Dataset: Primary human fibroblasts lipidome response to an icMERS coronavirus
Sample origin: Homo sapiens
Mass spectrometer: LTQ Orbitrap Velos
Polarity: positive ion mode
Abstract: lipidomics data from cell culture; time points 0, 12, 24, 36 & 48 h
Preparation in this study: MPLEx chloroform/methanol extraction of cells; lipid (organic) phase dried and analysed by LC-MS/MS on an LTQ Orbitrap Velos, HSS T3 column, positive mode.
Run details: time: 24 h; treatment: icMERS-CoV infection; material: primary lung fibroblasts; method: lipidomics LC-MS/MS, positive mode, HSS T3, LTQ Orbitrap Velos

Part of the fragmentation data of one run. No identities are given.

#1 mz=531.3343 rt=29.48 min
mz 446.4415 intensity 12
mz 471.3689 intensity 11
mz 472.2277 intensity 10
mz 473.3610 intensity 8
mz 475.3631 intensity 100
mz 496.2698 intensity 9
mz 513.4833 intensity 51
mz 514.5067 intensity 8
mz 522.5258 intensity 7
mz 523.3929 intensity 7

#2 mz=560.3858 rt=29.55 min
mz 443.2537 intensity 22
mz 459.3666 intensity 21
mz 473.4973 intensity 21
mz 475.2630 intensity 30
mz 502.5277 intensity 33
mz 515.3742 intensity 55
mz 518.3552 intensity 20
mz 525.4365 intensity 29
mz 542.4075 intensity 100
mz 543.4390 intensity 41

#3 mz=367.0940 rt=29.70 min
mz 123.1621 intensity 8
mz 151.1133 intensity 8
mz 282.2342 intensity 10
mz 307.2749 intensity 10
mz 309.0038 intensity 100
mz 311.3016 intensity 9
mz 331.3264 intensity 16
mz 340.2017 intensity 35
mz 348.4213 intensity 11
mz 349.3357 intensity 90

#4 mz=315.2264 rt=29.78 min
mz 117.0177 intensity 83
mz 217.1284 intensity 18
mz 241.0633 intensity 19
mz 253.2557 intensity 20
mz 254.7164 intensity 57
mz 259.2171 intensity 28
mz 267.0746 intensity 16
mz 284.2068 intensity 26
mz 297.3283 intensity 100
mz 298.2538 intensity 81

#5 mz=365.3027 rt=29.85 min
mz 96.9525 intensity 10
mz 111.0404 intensity 18
mz 122.9891 intensity 9
mz 305.2521 intensity 11
mz 306.3392 intensity 7
mz 307.3357 intensity 19
mz 315.3114 intensity 8
mz 329.3480 intensity 8
mz 347.3132 intensity 100
mz 348.3449 intensity 10

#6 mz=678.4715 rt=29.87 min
mz 184.0296 intensity 100
mz 255.2547 intensity 3
mz 394.3560 intensity 3
mz 575.5091 intensity 3
mz 593.4081 intensity 3
mz 619.8006 intensity 3
mz 620.7296 intensity 4
mz 633.5981 intensity 4
mz 660.7177 intensity 9
mz 661.5813 intensity 17

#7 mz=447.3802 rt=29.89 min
mz 85.1106 intensity 17
mz 141.1242 intensity 29
mz 289.2637 intensity 57
mz 307.1872 intensity 32
mz 387.2928 intensity 19
mz 389.2137 intensity 13
mz 402.4720 intensity 12
mz 429.4300 intensity 100
mz 430.6605 intensity 25
mz 431.3135 intensity 47

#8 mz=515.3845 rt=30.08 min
mz 329.4021 intensity 29
mz 430.3317 intensity 28
mz 455.2565 intensity 32
mz 456.4085 intensity 27
mz 457.4623 intensity 24
mz 459.3897 intensity 49
mz 469.5737 intensity 46
mz 470.8841 intensity 30
mz 497.5245 intensity 100
mz 498.4604 intensity 81

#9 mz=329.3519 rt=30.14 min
mz 175.0454 intensity 21
mz 217.1072 intensity 29
mz 250.9766 intensity 38
mz 253.0754 intensity 79
mz 268.2061 intensity 11
mz 269.1405 intensity 11
mz 273.1273 intensity 69
mz 301.3493 intensity 80
mz 311.2664 intensity 100
mz 312.2845 intensity 13

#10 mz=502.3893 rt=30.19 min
mz 292.2651 intensity 13
mz 313.3452 intensity 9
mz 417.0839 intensity 20
mz 429.3783 intensity 17
mz 442.4137 intensity 28
mz 457.3255 intensity 100
mz 467.4303 intensity 34
mz 483.7089 intensity 9
mz 484.4475 intensity 33
mz 485.4177 intensity 92

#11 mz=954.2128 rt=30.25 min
mz 340.0991 intensity 12
mz 552.3154 intensity 10
mz 562.3184 intensity 2
mz 579.1758 intensity 2
mz 580.2274 intensity 100
mz 598.1722 intensity 52
mz 599.1378 intensity 4
mz 834.6943 intensity 5
mz 928.2195 intensity 2
mz 937.2332 intensity 14

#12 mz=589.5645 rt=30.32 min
mz 425.4679 intensity 19
mz 477.4610 intensity 22
mz 502.5089 intensity 100
mz 505.2396 intensity 28
mz 545.3719 intensity 19
mz 558.3724 intensity 18
mz 571.5627 intensity 79
mz 572.4655 intensity 35
mz 573.5430 intensity 62
mz 581.1323 intensity 20

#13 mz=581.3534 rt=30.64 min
mz 480.3983 intensity 26
mz 496.2188 intensity 51
mz 497.3408 intensity 20
mz 507.3510 intensity 23
mz 521.5067 intensity 64
mz 523.4562 intensity 70
mz 525.4348 intensity 24
mz 546.4004 intensity 18
mz 563.7178 intensity 100
mz 564.5369 intensity 29

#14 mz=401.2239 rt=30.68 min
mz 193.1121 intensity 4
mz 289.2108 intensity 4
mz 311.3462 intensity 47
mz 312.3586 intensity 15
mz 345.2150 intensity 100
mz 346.1837 intensity 6
mz 383.4583 intensity 8

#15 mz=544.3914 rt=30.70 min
mz 412.4089 intensity 34
mz 457.1124 intensity 62
mz 459.3316 intensity 35
mz 481.4149 intensity 34
mz 485.2855 intensity 37
mz 497.5053 intensity 66
mz 498.3220 intensity 27
mz 509.4414 intensity 62
mz 526.6553 intensity 100
mz 527.5265 intensity 65

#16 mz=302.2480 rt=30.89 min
mz 112.9864 intensity 21
mz 116.0019 intensity 18
mz 147.1895 intensity 20
mz 201.0860 intensity 28
mz 243.9786 intensity 57
mz 245.0331 intensity 18
mz 256.1952 intensity 74
mz 267.1943 intensity 45
mz 277.0704 intensity 38
mz 285.2181 intensity 100

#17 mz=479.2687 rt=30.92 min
mz 391.2800 intensity 6
mz 393.9998 intensity 11
mz 395.3245 intensity 6
mz 405.3282 intensity 8
mz 419.4207 intensity 10
mz 421.2252 intensity 9
mz 443.5169 intensity 6
mz 461.3376 intensity 100
mz 462.5009 intensity 52
mz 471.0146 intensity 8

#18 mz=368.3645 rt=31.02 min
mz 106.1006 intensity 2
mz 284.3366 intensity 3
mz 308.1300 intensity 4
mz 310.2897 intensity 3
mz 326.3773 intensity 5
mz 327.2874 intensity 4
mz 337.3819 intensity 2
mz 340.4152 intensity 100
mz 350.4126 intensity 32
mz 351.3813 intensity 9

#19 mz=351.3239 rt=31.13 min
mz 123.0708 intensity 55
mz 151.0413 intensity 59
mz 155.1244 intensity 58
mz 165.0798 intensity 70
mz 179.2111 intensity 47
mz 207.2352 intensity 100
mz 221.2314 intensity 50
mz 235.2103 intensity 64
mz 291.3581 intensity 55
mz 293.2921 intensity 95

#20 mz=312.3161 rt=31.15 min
mz 178.2005 intensity 3
mz 200.1956 intensity 3
mz 241.2309 intensity 3
mz 242.2347 intensity 4
mz 256.2380 intensity 8
mz 275.2004 intensity 7
mz 276.2456 intensity 7
mz 277.2424 intensity 52
mz 294.3198 intensity 14
mz 295.2479 intensity 100

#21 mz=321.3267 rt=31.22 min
mz 167.1324 intensity 19
mz 191.2155 intensity 21
mz 209.0838 intensity 22
mz 243.1958 intensity 16
mz 263.3013 intensity 16
mz 277.2800 intensity 16
mz 278.1077 intensity 16
mz 279.2868 intensity 25
mz 303.3213 intensity 100
mz 304.2816 intensity 29

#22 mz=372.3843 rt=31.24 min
mz 242.2922 intensity 19
mz 260.2239 intensity 30
mz 269.3198 intensity 18
mz 283.2638 intensity 50
mz 295.3495 intensity 17
mz 327.3550 intensity 19
mz 337.2354 intensity 15
mz 354.3462 intensity 100
mz 355.1912 intensity 55
mz 356.2112 intensity 90

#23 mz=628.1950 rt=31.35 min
mz 341.4232 intensity 16
mz 371.1557 intensity 24
mz 439.3658 intensity 28
mz 445.0804 intensity 18
mz 543.2668 intensity 24
mz 565.4016 intensity 21
mz 568.4622 intensity 18
mz 609.5588 intensity 31
mz 610.5627 intensity 73
mz 611.6221 intensity 100

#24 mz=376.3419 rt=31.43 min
mz 133.0917 intensity 4
mz 133.9729 intensity 5
mz 150.9641 intensity 19
mz 152.0357 intensity 9
mz 181.1705 intensity 5
mz 265.1985 intensity 5
mz 302.0438 intensity 6
mz 330.3202 intensity 6
mz 331.3355 intensity 7
mz 359.3371 intensity 100

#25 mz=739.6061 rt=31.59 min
mz 399.3599 intensity 94
mz 473.5082 intensity 53
mz 655.2054 intensity 56
mz 665.8450 intensity 59
mz 679.7166 intensity 78
mz 680.5799 intensity 61
mz 681.9039 intensity 83
mz 708.7758 intensity 95
mz 721.8069 intensity 100
mz 722.8421 intensity 50

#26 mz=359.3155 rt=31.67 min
mz 108.0225 intensity 28
mz 128.9532 intensity 100
mz 139.8837 intensity 30
mz 148.0775 intensity 27
mz 150.0108 intensity 29
mz 201.1273 intensity 34
mz 201.8385 intensity 27
mz 215.1425 intensity 91
mz 274.9077 intensity 34
mz 318.8549 intensity 40

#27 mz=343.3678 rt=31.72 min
mz 187.1809 intensity 14
mz 201.1929 intensity 14
mz 240.2260 intensity 15
mz 269.2973 intensity 17
mz 283.2698 intensity 23
mz 287.1367 intensity 40
mz 293.1956 intensity 36
mz 298.3481 intensity 26
mz 311.2501 intensity 100
mz 325.3211 intensity 84

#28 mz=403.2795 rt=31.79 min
mz 104.9552 intensity 4
mz 136.9479 intensity 10
mz 284.2892 intensity 4
mz 317.9546 intensity 3
mz 329.2730 intensity 100
mz 335.3971 intensity 11
mz 343.1671 intensity 4
mz 361.3845 intensity 4
mz 385.4225 intensity 27
mz 386.3444 intensity 9

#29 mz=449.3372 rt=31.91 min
mz 347.2065 intensity 10
mz 376.2843 intensity 8
mz 389.2547 intensity 12
mz 393.2590 intensity 20
mz 403.4544 intensity 8
mz 404.2564 intensity 13
mz 407.4484 intensity 11
mz 413.4884 intensity 11
mz 431.4395 intensity 100
mz 432.4575 intensity 19

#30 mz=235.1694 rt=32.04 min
mz 113.1010 intensity 7
mz 118.1262 intensity 100
mz 135.1102 intensity 6
mz 151.0845 intensity 11
mz 161.0433 intensity 6
mz 165.1965 intensity 11
mz 179.1302 intensity 24
mz 189.0863 intensity 7
mz 193.1428 intensity 8
mz 217.1868 intensity 46

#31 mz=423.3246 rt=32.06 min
mz 140.0558 intensity 7
mz 335.2303 intensity 7
mz 363.2141 intensity 7
mz 365.1516 intensity 9
mz 366.4058 intensity 12
mz 367.2572 intensity 11
mz 381.3055 intensity 10
mz 387.3771 intensity 16
mz 405.3734 intensity 100
mz 406.2854 intensity 10

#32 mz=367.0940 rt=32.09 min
mz 123.1364 intensity 8
mz 139.0485 intensity 17
mz 282.3007 intensity 9
mz 307.2125 intensity 8
mz 309.0240 intensity 64
mz 311.3097 intensity 10
mz 338.4177 intensity 9
mz 339.9606 intensity 45
mz 348.4113 intensity 9
mz 349.3643 intensity 100

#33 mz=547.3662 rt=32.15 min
mz 461.9277 intensity 21
mz 462.7602 intensity 22
mz 487.3116 intensity 37
mz 489.4401 intensity 33
mz 503.2538 intensity 15
mz 511.4137 intensity 41
mz 528.7200 intensity 19
mz 529.5300 intensity 100
mz 530.4941 intensity 58
mz 539.1036 intensity 18

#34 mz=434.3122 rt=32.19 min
mz 320.7934 intensity 5
mz 322.9846 intensity 14
mz 374.2258 intensity 4
mz 376.4199 intensity 6
mz 377.2568 intensity 23
mz 378.1744 intensity 100
mz 389.3595 intensity 4
mz 416.4530 intensity 16
mz 417.3979 intensity 16
mz 425.8700 intensity 7

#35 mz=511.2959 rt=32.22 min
mz 275.1589 intensity 100
mz 451.1558 intensity 23
mz 453.3400 intensity 18
mz 465.5692 intensity 28
mz 481.3591 intensity 83
mz 482.4310 intensity 18
mz 492.5484 intensity 14
mz 493.5484 intensity 36
mz 494.4201 intensity 22
mz 502.9173 intensity 47

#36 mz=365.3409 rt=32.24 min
mz 155.1066 intensity 13
mz 221.1605 intensity 5
mz 231.2022 intensity 9
mz 235.2087 intensity 7
mz 263.1612 intensity 5
mz 277.2421 intensity 8
mz 305.3076 intensity 15
mz 329.3677 intensity 41
mz 347.3137 intensity 100
mz 348.2489 intensity 11

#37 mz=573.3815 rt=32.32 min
mz 391.2928 intensity 15
mz 510.0946 intensity 17
mz 513.1288 intensity 35
mz 515.4320 intensity 48
mz 525.4807 intensity 16
mz 527.5045 intensity 15
mz 528.6797 intensity 33
mz 554.4705 intensity 24
mz 555.4829 intensity 100
mz 556.4719 intensity 34

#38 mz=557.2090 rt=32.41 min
mz 183.1050 intensity 13
mz 339.9958 intensity 13
mz 538.6738 intensity 5
mz 540.1358 intensity 100

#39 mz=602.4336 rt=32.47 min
mz 515.5624 intensity 85
mz 517.4206 intensity 28
mz 529.6547 intensity 16
mz 541.2599 intensity 14
mz 542.6273 intensity 26
mz 557.5554 intensity 29
mz 566.7087 intensity 18
mz 567.5691 intensity 14
mz 584.6648 intensity 100
mz 593.9323 intensity 58

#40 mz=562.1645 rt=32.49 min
mz 361.2845 intensity 100
mz 362.2888 intensity 22
mz 403.2034 intensity 17
mz 404.2063 intensity 43
mz 405.2107 intensity 14
mz 459.2628 intensity 10
mz 460.2691 intensity 56
mz 461.2711 intensity 16
mz 516.3322 intensity 19
mz 562.1642 intensity 35

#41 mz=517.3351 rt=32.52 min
mz 292.0818 intensity 8
mz 293.0842 intensity 5
mz 347.1404 intensity 10
mz 348.1440 intensity 35
mz 349.1464 intensity 36
mz 403.2020 intensity 9
mz 404.2063 intensity 56
mz 405.2095 intensity 100
mz 460.2684 intensity 4
mz 461.2724 intensity 15

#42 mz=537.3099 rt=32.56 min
mz 282.0453 intensity 13
mz 339.2756 intensity 15
mz 415.1373 intensity 9
mz 477.4629 intensity 16
mz 479.3666 intensity 10
mz 501.5105 intensity 10
mz 504.1791 intensity 57
mz 518.9134 intensity 26
mz 519.6290 intensity 71
mz 520.3069 intensity 100

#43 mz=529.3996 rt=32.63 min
mz 211.0518 intensity 9
mz 267.1144 intensity 17
mz 361.1557 intensity 7
mz 417.2186 intensity 100
mz 473.2812 intensity 94

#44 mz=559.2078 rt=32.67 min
mz 183.1303 intensity 8
mz 193.1072 intensity 7
mz 474.1487 intensity 8
mz 499.4397 intensity 10
mz 501.5320 intensity 19
mz 515.1895 intensity 7
mz 540.3613 intensity 10
mz 541.4296 intensity 53
mz 542.2703 intensity 100
mz 550.5950 intensity 11

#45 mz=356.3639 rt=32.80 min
mz 193.2134 intensity 7
mz 247.1438 intensity 8
mz 268.1000 intensity 15
mz 272.3368 intensity 15
mz 298.8354 intensity 7
mz 300.3112 intensity 15
mz 301.3761 intensity 7
mz 314.3492 intensity 16
mz 338.3330 intensity 100
mz 339.3180 intensity 59

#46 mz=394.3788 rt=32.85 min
mz 122.9399 intensity 21
mz 297.0695 intensity 17
mz 324.3992 intensity 12
mz 334.3138 intensity 36
mz 335.3992 intensity 24
mz 336.4084 intensity 59
mz 337.0628 intensity 21
mz 359.3635 intensity 18
mz 376.3403 intensity 100
mz 377.4051 intensity 52

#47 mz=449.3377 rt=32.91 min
mz 277.3125 intensity 5
mz 295.3683 intensity 5
mz 347.2804 intensity 6
mz 371.2892 intensity 6
mz 376.3972 intensity 6
mz 389.3865 intensity 10
mz 391.3143 intensity 11
mz 413.3752 intensity 12
mz 431.4940 intensity 100
mz 432.4306 intensity 11

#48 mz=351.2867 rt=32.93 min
mz 123.1391 intensity 9
mz 137.1287 intensity 9
mz 151.1364 intensity 9
mz 249.2465 intensity 13
mz 251.1989 intensity 9
mz 253.2199 intensity 7
mz 291.2978 intensity 14
mz 293.2832 intensity 7
mz 333.3840 intensity 100
mz 334.7072 intensity 9

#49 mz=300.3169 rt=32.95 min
mz 193.8420 intensity 15
mz 212.1568 intensity 17
mz 237.9721 intensity 12
mz 239.2784 intensity 13
mz 240.1534 intensity 28
mz 243.0701 intensity 24
mz 255.1186 intensity 13
mz 275.3364 intensity 14
mz 282.2048 intensity 58
mz 283.3112 intensity 100

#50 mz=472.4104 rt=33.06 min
mz 329.3106 intensity 20
mz 345.2364 intensity 48
mz 346.2626 intensity 100
mz 387.2704 intensity 14
mz 412.3526 intensity 13
mz 414.4482 intensity 13
mz 416.3510 intensity 8
mz 417.3701 intensity 13
mz 454.4207 intensity 29
mz 455.4017 intensity 32

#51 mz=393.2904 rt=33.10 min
mz 71.0383 intensity 20
mz 113.0535 intensity 28
mz 114.0794 intensity 18
mz 148.9431 intensity 84
mz 149.9433 intensity 67
mz 151.0298 intensity 46
mz 280.1324 intensity 60
mz 281.1336 intensity 100
mz 375.3559 intensity 41
mz 376.2939 intensity 29

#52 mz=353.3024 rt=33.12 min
mz 97.0851 intensity 13
mz 109.1496 intensity 8
mz 125.1082 intensity 12
mz 149.1713 intensity 13
mz 151.1539 intensity 10
mz 191.2412 intensity 13
mz 233.2387 intensity 9
mz 297.3077 intensity 11
mz 335.3141 intensity 100
mz 336.3252 intensity 9

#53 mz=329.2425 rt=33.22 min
mz 175.0458 intensity 8
mz 219.1853 intensity 13
mz 250.8788 intensity 42
mz 252.9741 intensity 100
mz 255.1257 intensity 15
mz 269.2274 intensity 13
mz 273.1832 intensity 8
mz 298.3540 intensity 16
mz 311.2647 intensity 59
mz 312.3087 intensity 30

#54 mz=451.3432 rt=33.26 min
mz 183.0800 intensity 7
mz 333.3926 intensity 7
mz 369.2979 intensity 14
mz 377.4455 intensity 7
mz 392.3568 intensity 26
mz 406.3553 intensity 7
mz 410.3424 intensity 14
mz 415.4067 intensity 17
mz 433.5273 intensity 100
mz 434.2978 intensity 12

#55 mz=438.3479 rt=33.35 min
mz 391.3696 intensity 2
mz 392.4577 intensity 27
mz 393.3636 intensity 100
mz 420.4323 intensity 15
mz 421.3760 intensity 11

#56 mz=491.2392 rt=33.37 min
mz 184.9858 intensity 2
mz 207.9750 intensity 4
mz 208.9848 intensity 6
mz 222.9752 intensity 2
mz 223.9777 intensity 10
mz 224.9787 intensity 100
mz 487.2091 intensity 9
mz 489.2238 intensity 41
mz 491.2392 intensity 63

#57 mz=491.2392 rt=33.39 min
mz 165.0199 intensity 11
mz 207.0873 intensity 20
mz 377.6558 intensity 9
mz 431.4272 intensity 26
mz 433.3758 intensity 20
mz 445.3551 intensity 11
mz 455.3647 intensity 21
mz 473.4546 intensity 100
mz 474.3815 intensity 60
mz 489.3529 intensity 35

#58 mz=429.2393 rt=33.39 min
mz 98.9838 intensity 100
mz 149.0446 intensity 32
mz 302.2107 intensity 9
mz 309.2780 intensity 22
mz 310.2804 intensity 10
mz 341.0177 intensity 30
mz 359.0272 intensity 24
mz 361.9625 intensity 19
mz 370.9619 intensity 9
mz 371.9564 intensity 24

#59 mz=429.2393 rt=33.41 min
mz 310.3079 intensity 13
mz 318.9152 intensity 70
mz 340.9947 intensity 52
mz 359.0615 intensity 13
mz 371.2291 intensity 36
mz 388.1487 intensity 100
mz 401.8578 intensity 18
mz 410.4698 intensity 14
mz 411.2812 intensity 63
mz 412.2411 intensity 19

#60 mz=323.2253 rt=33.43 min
mz 97.1361 intensity 9
mz 109.1093 intensity 9
mz 123.0595 intensity 11
mz 137.0628 intensity 10
mz 239.1836 intensity 11
mz 265.2295 intensity 22
mz 267.1668 intensity 13
mz 287.3370 intensity 10
mz 291.3242 intensity 7
mz 305.2498 intensity 100
